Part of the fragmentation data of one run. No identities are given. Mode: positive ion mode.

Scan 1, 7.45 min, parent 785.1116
767.6477 7
725.5102 6
601.5177 3
579.5362 3
184.0726 100

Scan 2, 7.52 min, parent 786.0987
767.6464 4
184.0731 100
125.0001 3

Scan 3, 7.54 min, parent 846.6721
788.6161 100
661.6133 29
184.0732 11

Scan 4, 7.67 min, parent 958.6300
940.8124 3
680.4797 35
663.4577 100
607.3846 8
551.3381 3
495.2570 2

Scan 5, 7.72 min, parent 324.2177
324.2203 100
279.1649 53
205.0834 65
149.0245 67
123.1110 4
57.0726 1

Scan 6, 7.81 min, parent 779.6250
744.6592 22
744.6160 100
721.6006 44
720.5450 11
606.5706 20
263.2535 33
262.2503 7
186.0774 11
59.0636 9

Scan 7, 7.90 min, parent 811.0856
793.6732 4
792.6725 100
751.5798 13
648.6275 6
630.6187 46
627.5868 7
614.6236 3
612.6061 14
282.2784 3
264.2685 28

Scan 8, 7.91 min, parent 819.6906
819.6846 100
802.6787 12
761.5877 12
760.6172 5
640.6274 15
636.6374 1
636.6132 1
634.5869 3
622.6121 6
184.0734 6

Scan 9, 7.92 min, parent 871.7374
871.7338 29
813.6855 100
184.0730 12

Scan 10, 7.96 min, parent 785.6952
767.6573 100
766.6601 2
623.6170 5
605.6031 37
604.6022 6
587.5967 8
265.2730 7
264.2688 11
184.0730 22

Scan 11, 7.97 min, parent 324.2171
324.2199 100
307.1814 6
279.1579 48
279.0909 12
205.0856 9
149.0294 16
149.0197 32
121.0315 1
113.0588 1
88.1177 2

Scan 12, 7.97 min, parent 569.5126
551.5112 100
551.4670 2
313.2763 24
209.1296 6

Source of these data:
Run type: pooled QC
Dataset: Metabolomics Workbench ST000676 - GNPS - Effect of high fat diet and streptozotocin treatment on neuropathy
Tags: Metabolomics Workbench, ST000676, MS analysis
